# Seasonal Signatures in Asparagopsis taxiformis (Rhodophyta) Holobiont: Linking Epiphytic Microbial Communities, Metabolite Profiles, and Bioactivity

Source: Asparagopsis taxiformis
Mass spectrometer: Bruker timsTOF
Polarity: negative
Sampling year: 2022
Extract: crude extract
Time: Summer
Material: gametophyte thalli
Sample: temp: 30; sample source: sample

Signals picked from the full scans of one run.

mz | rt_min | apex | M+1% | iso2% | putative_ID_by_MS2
181.1347 | 5.06 | 3.1e4 | 11 | - |
458.6734 | 5.06 | 1.8e4 | - | - |
190.8988 | 5.06 | 1.3e4 | - | - |
456.6756 | 5.06 | 1.3e4 | - | - |
460.6717 | 5.06 | 1.2e4 | - | - |
192.8966 | 5.06 | 1.1e4 | - | - |
402.8337 | 5.08 | 1.8e4 | 9 | - |
331.1301 | 5.10 | 4.1e3 | - | - |
363.1566 | 5.12 | 1.4e4 | 23 | - |
345.1461 | 5.14 | 7.3e3 | 21 | - |
238.8851 | 5.16 | 1.4e4 | - | - |
504.6619 | 5.16 | 1.3e4 | - | - |
506.6596 | 5.16 | 1.3e4 | - | - |
502.6639 | 5.16 | 4.9e3 | - | - |
508.6578 | 5.16 | 4.1e3 | - | - |
326.7256 | 5.19 | 1.9e4 | - | - |
328.7234 | 5.21 | 2.2e4 | - | - |
330.7212 | 5.21 | 1.1e4 | - | - |
416.7215 | 5.21 | 8.3e3 | - | - |
410.7282 | 5.21 | 4.5e3 | - | - |
360.7371 | 5.21 | 4.4e3 | - | - |
324.7277 | 5.22 | 6.1e3 | - | - |
504.5770 | 5.26 | 3.8e3 | - | - |
162.8411 | 5.29 | 1.2e4 | - | - |
393.1126 | 5.29 | 4.3e3 | - | - |
158.8452 | 5.31 | 1.4e4 | - | - |
406.6336 | 5.31 | 7.5e3 | - | - |
240.7517 | 5.31 | 7.1e3 | - | - |
238.7537 | 5.31 | 6.9e3 | - | - |
408.6316 | 5.31 | 5.6e3 | - | - |
404.6361 | 5.31 | 5.2e3 | - | - |
160.8432 | 5.33 | 2.4e4 | - | - |
239.0779 | 5.38 | 1.7e4 | 17 | - |
418.1998 | 5.42 | 4.6e4 | 27 | - |
293.1761 | 5.48 | 1.0e5 | 19 | 2 | C17H25O4-
236.1057 | 5.48 | 3.6e4 | 15 | - |
221.1548 | 5.48 | 2.0e4 | 15 | - |
315.1578 | 5.48 | 5.4e3 | - | - |
157.1236 | 5.48 | 4.2e3 | - | - |
220.1471 | 5.50 | 4.9e3 | - | - |
228.9322 | 5.69 | 8.0e3 | - | - |
206.9502 | 5.71 | 6.3e3 | - | - |
334.8967 | 5.71 | 5.6e3 | - | - |
372.6731 | 5.78 | 1.9e4 | - | - |
417.1311 | 5.81 | 3.9e3 | - | - |
374.6710 | 5.83 | 1.3e4 | - | - |
383.8394 | 5.83 | 4.8e3 | - | - |
397.8186 | 5.83 | 4.2e3 | - | - |
370.6751 | 5.85 | 1.5e4 | - | - |
276.9376 | 5.95 | 4.4e3 | - | - |
496.1109 | 6.01 | 1.7e4 | 24 | 105 |
578.0352 | 6.01 | 5.5e3 | - | - |
405.1670 | 6.04 | 1.0e4 | 26 | - |
373.1410 | 6.06 | 9.2e3 | 27 | - |
532.5489 | 6.06 | 4.0e3 | - | - |
528.5535 | 6.08 | 2.1e4 | - | - |
526.5552 | 6.08 | 1.9e4 | - | - |
530.5510 | 6.08 | 1.4e4 | - | - |
368.7182 | 6.08 | 1.2e4 | - | - |
618.6662 | 6.08 | 1.1e4 | - | - |
524.5577 | 6.08 | 1.0e4 | - | - |
366.7204 | 6.08 | 9.8e3 | - | - |
620.6645 | 6.08 | 8.3e3 | - | - |
616.6683 | 6.08 | 5.8e3 | - | - |
370.7161 | 6.08 | 5.5e3 | - | - |
171.1391 | 6.08 | 4.5e3 | - | - |
574.5419 | 6.11 | 1.3e4 | - | - |
576.5398 | 6.11 | 1.1e4 | - | - |
103.0039 | 6.11 | 1.0e4 | - | - |
531.8767 | 6.11 | 9.8e3 | - | - |
572.5435 | 6.11 | 7.2e3 | - | - |
294.9042 | 6.11 | 5.1e3 | - | - |
578.5376 | 6.11 | 4.1e3 | - | - |
277.1813 | 6.17 | 2.1e4 | 19 | - |
574.5008 | 6.20 | 5.8e3 | - | - |
572.5030 | 6.22 | 7.0e3 | - | - |
570.5043 | 6.22 | 5.7e3 | - | - |
206.1551 | 6.24 | 5.4e3 | - | - |
122.9677 | 6.26 | 6.3e3 | - | - |
235.1217 | 6.28 | 1.8e4 | - | - |
221.1549 | 6.28 | 1.2e4 | - | - |
640.4690 | 6.28 | 8.4e3 | - | - |
638.4717 | 6.28 | 7.6e3 | - | - |
642.4671 | 6.28 | 6.8e3 | - | - |
292.1922 | 6.28 | 5.3e3 | - | - |
153.1286 | 6.28 | 5.0e3 | - | - |
252.7518 | 6.28 | 4.7e3 | - | - |
250.7540 | 6.30 | 5.5e3 | - | - |
223.0287 | 6.35 | 8.2e3 | - | - |
606.4640 | 6.35 | 4.7e3 | - | - |
239.0599 | 6.35 | 4.0e3 | - | - |
608.4619 | 6.37 | 4.4e3 | - | - |
351.2181 | 6.42 | 6.1e3 | - | - |
188.9396 | 6.45 | 1.5e4 | - | - |
435.1776 | 6.49 | 5.0e3 | 27 | - |
403.1513 | 6.50 | 9.7e3 | 25 | - |
277.1844 | 6.50 | 6.7e3 | - | - |
762.5058 | 6.52 | 5.4e3 | - | - |
764.5049 | 6.52 | 4.6e3 | - | - |
416.8492 | 6.54 | 5.8e3 | - | - |
182.8252 | 6.56 | 9.2e3 | - | - |
180.8272 | 6.56 | 4.8e3 | - | - |
184.8228 | 6.56 | 4.5e3 | - | - |
527.2539 | 6.62 | 1.0e5 | 25 | 7 | C23H44O11S [M-H]-
124.9245 | 6.62 | 2.1e4 | - | - |
126.9224 | 6.62 | 2.0e4 | - | - |
138.9402 | 6.62 | 1.7e4 | - | - |
140.9383 | 6.62 | 1.6e4 | - | - |
549.2356 | 6.62 | 1.3e4 | 29 | - |
432.6942 | 6.62 | 7.3e3 | - | - |
571.2175 | 6.62 | 7.1e3 | - | - |
446.7101 | 6.62 | 6.8e3 | - | - |
386.6885 | 6.62 | 6.5e3 | - | - |
704.4073 | 6.62 | 5.9e3 | - | - |
702.4096 | 6.62 | 5.9e3 | - | - |
384.6909 | 6.62 | 5.1e3 | - | - |
448.7080 | 6.62 | 4.8e3 | - | - |
430.6963 | 6.62 | 4.7e3 | - | - |
434.6925 | 6.62 | 4.7e3 | - | - |
444.7120 | 6.62 | 4.5e3 | - | - |
700.4102 | 6.62 | 4.3e3 | - | - |
388.6872 | 6.62 | 4.2e3 | - | - |
611.2104 | 6.62 | 3.9e3 | - | - |
445.1872 | 6.64 | 2.6e4 | 24 | - |
265.1089 | 6.64 | 4.7e3 | - | - |
367.2164 | 6.67 | 1.2e4 | 15 | - |
455.2417 | 6.67 | 7.6e3 | 25 | - |
297.1534 | 6.67 | 4.4e3 | - | - |
265.1484 | 6.69 | 1.6e4 | - | - |
586.5183 | 6.69 | 4.2e3 | - | - |
238.7540 | 6.71 | 2.1e4 | - | - |
240.7519 | 6.71 | 2.1e4 | - | - |
236.7558 | 6.71 | 6.8e3 | - | - |
242.7500 | 6.71 | 6.2e3 | - | - |
424.6680 | 6.71 | 6.2e3 | - | - |
216.8330 | 6.71 | 4.4e3 | - | - |
426.6655 | 6.71 | 4.4e3 | - | - |
422.6700 | 6.71 | 4.3e3 | - | - |
337.2059 | 6.73 | 6.8e3 | - | - |
291.2004 | 6.74 | 5.5e3 | - | - |
711.1928 | 6.78 | 6.0e3 | 29 | - |
594.9643 | 6.86 | 4.9e3 | - | - |
311.1693 | 6.90 | 1.2e4 | 21 | - |
395.2208 | 6.90 | 6.0e3 | - | - |
286.8387 | 6.92 | 3.9e3 | - | - |
351.2216 | 6.94 | 3.8e4 | 21 | 5 |
309.1745 | 6.96 | 7.6e3 | - | - |
625.3445 | 6.96 | 7.5e3 | - | - |
685.3656 | 6.96 | 4.8e3 | - | - |
601.7872 | 6.96 | 4.3e3 | - | - |
240.7519 | 6.98 | 3.9e4 | - | - |
238.7539 | 6.98 | 3.8e4 | - | - |
236.7560 | 6.98 | 1.4e4 | - | - |
242.7498 | 6.98 | 1.2e4 | - | - |
381.2327 | 6.98 | 5.2e3 | - | - |
424.6681 | 6.98 | 4.6e3 | - | - |
305.2161 | 7.00 | 5.0e3 | - | - |
392.2481 | 7.02 | 9.4e3 | 25 | - |
422.7388 | 7.02 | 4.9e3 | - | - |
424.7373 | 7.02 | 4.8e3 | - | - |
344.8285 | 7.04 | 7.9e3 | - | - |
555.2854 | 7.07 | 4.0e5 | 30 | 8 |
577.2677 | 7.07 | 3.2e4 | 29 | 10 |
599.2495 | 7.07 | 1.5e4 | 27 | - |
199.1704 | 7.07 | 8.4e3 | - | - |
481.2577 | 7.07 | 8.3e3 | 28 | - |
639.2420 | 7.07 | 6.9e3 | 27 | - |
277.1490 | 7.09 | 3.5e4 | 30 | - |
637.2888 | 7.09 | 4.4e3 | - | - |
470.7255 | 7.13 | 2.1e4 | - | - |
483.2734 | 7.15 | 4.2e4 | 23 | - | LPG 16:0, C22H45O9P [M-H]-
325.1849 | 7.15 | 1.6e4 | 22 | - |
505.2554 | 7.15 | 5.4e3 | - | - |
293.1791 | 7.21 | 1.3e4 | - | - |
409.2365 | 7.21 | 5.9e3 | - | - |
421.2282 | 7.21 | 4.1e3 | - | - |
365.2368 | 7.25 | 1.0e4 | - | - |
667.2122 | 7.25 | 5.3e3 | - | - |
395.2571 | 7.30 | 3.9e3 | - | - |
485.2825 | 7.35 | 1.5e4 | 38 | - |
538.2800 | 7.38 | 3.7e3 | - | - |
339.2009 | 7.40 | 1.3e4 | 17 | - |
423.2525 | 7.42 | 5.0e4 | 23 | - |
445.2345 | 7.42 | 6.3e3 | - | - |
463.2920 | 7.44 | 2.5e4 | 23 | - |
523.3131 | 7.44 | 1.6e4 | 25 | - |
225.1866 | 7.44 | 6.2e3 | - | - |
287.2233 | 7.44 | 4.5e3 | - | - |
325.2027 | 7.49 | 6.9e3 | - | - |
337.2058 | 7.49 | 4.6e3 | - | - |
653.3765 | 7.51 | 1.8e5 | 34 | 8 |
713.3975 | 7.51 | 1.4e5 | 35 | 9 |
675.3583 | 7.51 | 3.1e4 | 32 | 9 |
699.3817 | 7.51 | 2.8e4 | 36 | - |
697.3397 | 7.51 | 9.4e3 | 38 | - |
607.1915 | 7.51 | 8.5e3 | 30 | - |
689.3529 | 7.51 | 6.4e3 | - | - |
735.3778 | 7.51 | 4.3e3 | - | - |
457.7415 | 7.51 | 4.1e3 | - | - |
213.1866 | 7.54 | 3.9e3 | - | - |
